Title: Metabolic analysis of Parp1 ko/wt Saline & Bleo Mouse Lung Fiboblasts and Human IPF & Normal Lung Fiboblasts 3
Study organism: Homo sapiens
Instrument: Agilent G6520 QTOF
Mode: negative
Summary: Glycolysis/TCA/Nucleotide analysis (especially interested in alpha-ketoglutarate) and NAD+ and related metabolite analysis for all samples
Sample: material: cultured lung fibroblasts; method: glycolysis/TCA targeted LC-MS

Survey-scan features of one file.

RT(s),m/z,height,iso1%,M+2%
7,223.018,8.3e2,-,-
10,210.933,9.9e2,-,-
14,435.084,9.5e2,-,-
15,305.014,9.5e2,-,-
15,347.009,9.2e2,-,-
15,174.988,7.9e2,-,-
16,242.176,1.0e3,-,-
16,151.051,9.2e2,-,-
16,223.023,7.8e2,-,-
16,269.243,7.3e2,-,-
20,171.101,7.9e2,-,-
22,417.073,8.0e2,-,-
24,210.929,1.0e3,-,-
26,345.085,8.7e2,-,-
26,152.932,8.4e2,-,-
27,1176.236,8.2e2,-,-
27,481.968,7.2e2,-,-
28,262.061,7.7e2,-,-
30,1008.003,1.3e3,-,-
32,271.083,7.6e2,-,-
33,174.992,9.3e2,-,-
37,347.004,9.8e2,-,-
37,305.246,9.5e2,-,-
38,194.905,1.7e3,-,-
40,423.088,7.7e2,-,-
45,357.928,1.1e3,-,-
45,305.015,1.0e3,-,-
45,158.081,7.5e2,-,-
47,284.269,1.3e3,-,-
51,345.092,9.1e2,-,-
51,262.061,7.5e2,-,-
53,199.166,7.4e2,-,-
54,171.100,1.1e3,-,-
58,1008.001,1.2e3,-,-
59,347.010,9.0e2,-,-
59,183.004,8.5e2,-,-
59,481.963,7.9e2,-,-
59,151.050,7.5e2,-,-
60,177.041,8.7e2,-,-
61,271.084,7.5e2,-,-
62,121.030,1.3e3,-,-
63,316.058,7.4e2,-,-
66,274.049,1.6e3,-,-
66,345.087,1.1e3,-,-
66,211.063,8.2e2,-,-
67,305.022,9.2e2,-,-
67,235.179,8.9e2,-,-
67,242.176,7.5e2,-,-
68,935.961,7.7e2,-,-
71,210.931,1.1e3,-,-
71,271.082,7.3e2,-,-
73,316.061,7.4e2,-,-
74,150.934,1.1e3,-,-
74,262.063,7.6e2,-,-
76,1007.995,1.1e3,-,-
78,271.086,7.7e2,-,-
79,284.270,1.3e3,-,-
79,305.019,1.1e3,-,-
79,999.016,9.8e2,-,-
79,357.929,9.6e2,-,-
79,305.247,8.9e2,-,-
79,286.102,7.9e2,-,-
79,960.974,7.5e2,-,-
80,274.051,1.2e3,-,-
80,435.083,1.1e3,-,-
83,152.933,1.1e3,-,-
83,269.250,7.8e2,-,-
84,248.042,1.7e3,-,-
84,187.096,7.4e2,-,-
88,262.059,8.2e2,-,-
89,263.053,1.5e3,-,-
90,330.916,7.5e2,-,-
91,151.051,1.2e3,-,-
91,269.245,7.4e2,-,-
92,208.069,1.6e3,-,-
93,793.170,1.2e3,81,91
93,720.148,9.2e2,-,-
94,629.489,2.4e3,-,-
94,311.168,1.3e3,-,-
94,601.465,1.3e3,-,-
94,603.474,1.2e3,46,-
94,719.147,1.1e3,-,-
94,630.505,1.0e3,-,-
94,869.186,9.4e2,-,-
94,721.141,9.1e2,-,-
94,645.127,8.4e2,-,-
94,868.184,8.1e2,-,-
94,293.178,7.5e2,-,-
95,625.502,3.0e3,-,-
95,235.181,2.1e3,-,-
95,649.489,8.8e2,-,-
95,631.487,8.8e2,-,-
95,209.068,7.5e2,-,-
96,654.542,2.5e3,-,-
96,627.505,2.4e3,-,-
96,652.521,2.2e3,-,-
96,149.010,2.1e3,-,-
96,208.071,1.6e3,-,-
96,655.523,1.4e3,-,-
96,729.564,1.4e3,-,-
96,706.612,1.2e3,-,-
97,240.059,2.9e3,-,-
97,727.547,2.0e3,56,-
97,725.533,1.8e3,69,-
97,241.056,1.8e3,-,-
97,626.516,1.5e3,-,-
97,628.525,1.4e3,-,-
97,673.501,1.1e3,-,-
97,177.042,7.2e2,-,-
98,681.553,3.2e3,-,-
98,297.046,2.7e3,-,-
98,91.021,2.3e3,-,-
98,600.506,2.2e3,-,-
98,684.588,2.0e3,-,-
98,465.317,1.8e3,43,-
98,598.510,1.4e3,-,-
98,601.488,1.2e3,-,-
98,659.521,9.7e2,-,-
98,723.516,9.6e2,-,-
98,602.506,9.5e2,-,-
98,897.011,8.0e2,-,-
99,695.311,3.2e3,52,-
99,463.304,3.0e3,28,-
99,465.321,2.4e3,33,22
99,241.059,1.4e3,-,-
99,303.232,1.3e3,-,-
99,715.975,9.8e2,-,-
99,150.932,9.7e2,-,-
99,242.177,9.2e2,-,-
99,594.508,9.2e2,-,-
99,225.079,8.7e2,-,-
99,390.292,8.4e2,-,-
99,671.263,8.3e2,-,-
99,263.052,7.4e2,-,-
99,757.983,7.2e2,-,-
100,391.260,1.9e3,-,-
100,417.317,1.6e3,30,-
100,473.219,1.2e3,-,-
100,365.248,1.0e3,-,-
100,347.011,9.2e2,-,-
100,393.262,8.8e2,-,-
101,387.275,1.3e3,-,-
101,845.574,1.1e3,62,-
102,817.561,2.6e3,-,-
102,129.092,7.8e2,-,-
103,271.086,8.7e2,-,-
104,807.988,1.9e3,-,-
104,174.989,9.6e2,-,-
107,681.539,1.2e3,-,-
107,537.268,8.5e2,-,-
108,1031.014,1.2e3,-,-
108,517.289,1.0e3,-,-
108,248.041,8.4e2,-,-
109,704.560,1.9e3,-,-
109,738.521,1.1e3,-,-
109,199.169,9.3e2,-,-
109,625.322,8.3e2,-,-
109,493.237,7.7e2,-,-
110,171.101,8.5e2,-,-
111,429.232,7.5e2,-,-
112,560.328,2.7e3,-,-
113,1062.016,2.4e3,-,-
113,528.288,2.0e3,47,-
113,742.506,1.8e3,-,-
113,508.338,1.8e3,-,-
113,561.322,1.4e3,-,-
113,540.349,9.0e2,-,-
114,409.237,1.3e3,-,-
114,481.303,1.3e3,-,-
114,626.343,1.2e3,-,-
114,605.342,1.0e3,-,-
114,526.313,8.1e2,-,-
115,602.342,3.4e3,-,-
115,552.328,2.8e3,39,-
115,568.364,9.2e2,-,-
116,449.178,1.3e3,-,-
116,943.200,1.1e3,-,-
116,299.176,7.7e2,-,-
116,649.362,7.4e2,-,-
117,908.051,1.8e3,-,-
117,862.561,1.5e3,-,-
117,392.262,1.2e3,-,-
117,867.190,1.0e3,81,80
118,854.615,2.5e3,-,-
118,890.590,2.5e3,51,-
118,888.571,1.7e3,-,-
118,878.615,1.1e3,-,-
118,941.206,7.8e2,94,-
118,1017.223,7.3e2,-,-
118,577.339,7.2e2,-,-
119,896.637,2.7e3,48,-
119,787.591,1.8e3,-,-
119,745.559,1.8e3,-,-
119,392.267,1.2e3,-,-
119,812.542,1.2e3,-,-
119,880.621,1.0e3,-,-
119,801.563,9.3e2,-,-
121,736.521,3.1e3,-,-
121,734.536,2.9e3,-,-
121,663.511,2.0e3,-,-
122,744.556,2.8e3,-,-
122,639.535,2.3e3,-,-
122,856.669,1.7e3,-,-
122,823.603,1.4e3,-,-
122,806.234,8.8e2,-,-
123,690.575,2.8e3,63,-
123,647.463,2.6e3,-,-
123,857.677,2.3e3,68,84
123,832.618,1.9e3,65,51
123,535.492,1.6e3,-,-
123,554.504,1.6e3,-,-
123,568.509,1.4e3,-,-
123,615.527,1.3e3,-,-
123,633.597,1.2e3,-,-
123,60.017,1.1e3,-,-
123,558.468,7.8e2,-,-
124,717.550,3.2e3,-,-
124,688.563,2.9e3,-,-
124,665.607,2.9e3,-,-
124,786.607,2.7e3,-,-
124,614.533,2.7e3,49,-
124,638.575,2.7e3,-,-
124,634.611,2.3e3,-,-
124,639.546,2.1e3,-,-
124,593.567,1.9e3,-,-
124,626.706,1.8e3,-,-
124,637.517,1.7e3,-,-
124,669.574,1.6e3,-,-
124,384.308,1.4e3,-,-
124,818.307,1.2e3,-,-
124,799.653,1.0e3,-,-
124,887.698,9.0e2,-,-
124,558.460,8.5e2,-,-
125,711.640,3.3e3,-,-
125,619.583,2.5e3,-,-
125,736.673,2.2e3,-,-
125,753.559,2.2e3,-,-
125,643.564,1.7e3,-,-
125,283.202,1.5e3,-,-
125,641.533,1.3e3,-,-
125,855.631,1.2e3,-,-
125,697.612,1.2e3,-,-
125,312.291,1.0e3,-,-
125,401.317,9.1e2,-,-
125,563.350,8.0e2,-,-
126,552.505,3.4e3,33,-
126,662.630,3.1e3,54,-
126,358.294,2.9e3,-,-
126,797.616,2.0e3,-,-
126,443.334,2.0e3,-,-
126,736.663,1.9e3,-,-
126,627.711,1.9e3,-,-
126,671.585,1.9e3,-,-
126,671.483,1.8e3,-,-
126,562.519,1.7e3,52,-
126,643.554,1.5e3,-,-
126,299.037,1.3e3,-,-
126,591.551,1.1e3,-,-
126,886.693,9.2e2,-,-
127,720.644,3.4e3,48,-
127,754.607,3.4e3,-,-
127,642.571,3.4e3,-,-
127,733.602,2.8e3,-,-
127,373.294,2.6e3,-,-
127,695.310,2.6e3,52,-
127,386.326,2.2e3,-,-
127,713.573,2.1e3,-,-
127,327.231,2.0e3,-,-
127,331.262,1.7e3,-,-
127,640.545,1.6e3,-,-
127,581.362,1.2e3,-,-
127,781.598,1.1e3,-,-
127,360.304,1.0e3,-,-
127,785.637,1.0e3,-,-
128,309.223,3.4e3,25,-
128,635.460,3.3e3,41,-
128,336.326,2.4e3,-,-
128,305.246,2.3e3,-,-
128,697.504,2.2e3,-,-
128,590.539,2.2e3,48,-
128,672.581,1.8e3,-,-
128,329.247,1.8e3,-,-
128,757.598,1.5e3,-,-
128,756.594,1.2e3,-,-
128,515.347,8.9e2,-,-
129,632.591,2.4e3,-,-
129,633.444,2.3e3,-,-
129,812.674,2.2e3,-,-
129,541.364,1.9e3,41,-
129,674.634,1.8e3,-,-
129,475.338,1.5e3,-,-
129,361.260,8.1e2,-,-
129,801.621,7.8e2,-,-
130,435.271,1.6e3,-,-
130,603.347,1.3e3,-,-
130,467.332,1.3e3,-,-
130,493.350,1.0e3,-,-
130,543.378,9.8e2,-,-
130,242.059,8.0e2,-,-
131,199.077,1.5e3,-,-
131,831.621,1.0e3,-,-
132,604.343,9.6e2,-,-
133,828.628,2.4e3,-,-
133,1176.234,2.0e3,-,-
133,229.081,1.6e3,-,-
133,299.031,1.3e3,-,-
133,280.242,1.0e3,-,-
133,636.566,9.8e2,-,-
133,163.065,9.5e2,-,-
134,697.605,9.6e2,-,-
134,415.488,7.3e2,-,-
135,383.222,2.8e3,29,-
135,185.111,2.8e3,-,-
135,491.334,1.1e3,-,-
135,412.342,1.1e3,-,-
135,374.294,8.4e2,-,-
136,175.039,2.4e3,-,-
136,211.097,2.2e3,-,-
136,227.200,2.1e3,-,-
136,445.356,1.7e3,-,-
136,812.682,1.4e3,-,-
136,242.179,9.9e2,-,-
136,616.562,9.2e2,-,-
136,557.331,8.9e2,-,-
136,356.100,8.8e2,-,-
136,709.927,8.5e2,-,-
137,299.181,2.0e3,-,-
137,648.470,1.1e3,-,-
137,223.169,9.9e2,-,-
137,239.237,9.5e2,-,-
137,313.242,8.6e2,-,-
138,772.540,1.1e3,-,-
138,219.174,1.1e3,-,-
139,443.244,3.3e3,34,-
139,604.349,8.4e2,-,-
140,371.065,1.9e3,-,-
140,299.037,1.7e3,-,-
140,205.158,1.0e3,-,-
140,113.022,8.7e2,-,-
141,298.046,2.3e3,-,-
141,134.047,1.7e3,-,-
141,143.107,1.3e3,-,-
142,660.552,1.2e3,-,-
142,351.219,9.0e2,-,-
142,528.285,8.8e2,-,-
143,93.034,2.2e3,-,-
143,267.112,2.1e3,-,-
143,165.978,1.9e3,-,-
143,183.005,9.6e2,-,-
144,734.537,1.9e3,-,-
144,672.589,1.7e3,-,-
144,669.572,1.7e3,-,-
144,696.605,1.5e3,-,-
145,659.546,2.6e3,-,-
145,606.480,1.6e3,-,-
145,711.629,1.4e3,-,-
145,642.564,1.2e3,-,-
145,674.585,1.1e3,-,-
145,230.089,1.1e3,-,-
145,849.652,9.3e2,-,-
146,365.244,3.4e3,-,-
146,449.174,2.7e3,28,-
146,558.466,1.5e3,-,-
146,511.241,1.4e3,-,-
146,663.506,1.2e3,-,-
146,388.828,8.7e2,-,-
146,754.539,8.1e2,-,-
146,662.499,8.0e2,-,-
146,643.553,7.9e2,-,-
146,709.940,7.4e2,-,-
146,616.522,7.4e2,-,-
146,256.061,7.3e2,-,-
147,393.265,2.9e3,-,-
147,128.034,1.4e3,-,-
147,511.246,1.2e3,-,-
147,603.960,1.1e3,-,-
147,602.663,8.9e2,-,-
147,620.491,8.1e2,-,-
148,414.248,3.0e3,-,-
148,705.526,2.6e3,-,-
148,632.502,2.0e3,-,-
148,590.489,1.9e3,40,-
148,231.045,1.5e3,-,-
148,416.259,1.3e3,-,-
148,558.462,1.2e3,-,-
148,577.343,1.2e3,-,-
148,847.620,1.2e3,-,-
148,635.483,9.6e2,-,-
148,633.493,9.1e2,-,-
148,752.528,9.1e2,-,-
148,603.663,7.7e2,-,-
149,794.164,1.3e3,-,-
149,469.943,1.3e3,-,-
149,603.954,1.3e3,-,-
149,366.244,1.1e3,-,-
149,968.995,1.0e3,-,-
149,867.185,1.0e3,83,-
149,440.260,9.3e2,-,-
149,796.160,8.8e2,-,-
150,367.243,1.6e3,-,-
